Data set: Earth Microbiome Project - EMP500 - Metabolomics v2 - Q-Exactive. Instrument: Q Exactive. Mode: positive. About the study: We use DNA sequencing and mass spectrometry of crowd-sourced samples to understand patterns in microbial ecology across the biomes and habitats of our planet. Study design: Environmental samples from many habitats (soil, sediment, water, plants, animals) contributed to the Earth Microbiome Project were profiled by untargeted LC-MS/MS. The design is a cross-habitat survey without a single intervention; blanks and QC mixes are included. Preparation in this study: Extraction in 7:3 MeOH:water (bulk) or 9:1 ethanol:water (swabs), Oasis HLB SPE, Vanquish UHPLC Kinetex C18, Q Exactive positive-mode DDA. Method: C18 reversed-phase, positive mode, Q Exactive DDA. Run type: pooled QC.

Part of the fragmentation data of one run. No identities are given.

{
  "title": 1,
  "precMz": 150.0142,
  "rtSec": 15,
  "msms": [[99.003, 29], [105.963, 20], [122.019, 100], [132.004, 14], [150.014, 63]]
}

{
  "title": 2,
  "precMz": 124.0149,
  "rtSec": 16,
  "msms": [[55.935, 5], [78.997, 3], [96.044, 2], [97.008, 18], [101.025, 4], [116.972, 4], [122.019, 19], [124.015, 100]]
}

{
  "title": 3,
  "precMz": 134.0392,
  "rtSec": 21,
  "msms": [[74.938, 24], [84.960, 22], [92.948, 12], [93.013, 12], [97.008, 56], [102.013, 14], [111.023, 83], [115.964, 25], [120.024, 100], [134.039, 62]]
}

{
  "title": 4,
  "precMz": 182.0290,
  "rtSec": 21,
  "msms": [[100.854, 4], [116.966, 10], [130.982, 17], [144.884, 3], [144.997, 14], [156.997, 6], [159.013, 100], [176.981, 4]]
}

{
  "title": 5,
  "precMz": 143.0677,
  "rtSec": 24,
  "msms": [[55.935, 19], [84.960, 35], [97.007, 29], [102.013, 7], [102.970, 6], [120.024, 100], [125.023, 4], [128.950, 18], [128.986, 7], [143.069, 9]]
}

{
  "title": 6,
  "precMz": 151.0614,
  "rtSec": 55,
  "msms": [[55.979, 6], [68.952, 9], [68.976, 5], [88.085, 7], [88.878, 6], [95.096, 5], [107.938, 6], [112.061, 7], [128.020, 6], [151.061, 100]]
}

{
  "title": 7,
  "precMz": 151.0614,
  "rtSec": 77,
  "msms": [[68.952, 8], [84.955, 7], [93.996, 7], [121.036, 6], [128.019, 8], [134.844, 7], [139.127, 6], [151.061, 100]]
}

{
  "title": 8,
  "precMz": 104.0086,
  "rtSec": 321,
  "msms": [[58.066, 100], [60.958, 1], [62.929, 8], [78.997, 2], [97.008, 21]]
}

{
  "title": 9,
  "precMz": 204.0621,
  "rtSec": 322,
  "msms": [[50.943, 5], [56.965, 100], [181.043, 11], [190.048, 26], [201.055, 8], [204.066, 8]]
}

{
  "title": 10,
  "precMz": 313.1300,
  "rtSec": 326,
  "msms": [[241.109, 5], [253.302, 5], [268.096, 100], [285.095, 8], [286.107, 60], [313.131, 20]]
}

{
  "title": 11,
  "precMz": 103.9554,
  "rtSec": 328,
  "msms": [[58.066, 100], [62.929, 8], [78.997, 2], [97.008, 17], [99.003, 1]]
}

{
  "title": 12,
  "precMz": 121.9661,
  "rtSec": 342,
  "msms": [[56.965, 31], [61.008, 1], [62.929, 5], [70.013, 18], [79.018, 100], [88.023, 57], [97.008, 4], [103.955, 1], [121.966, 7]]
}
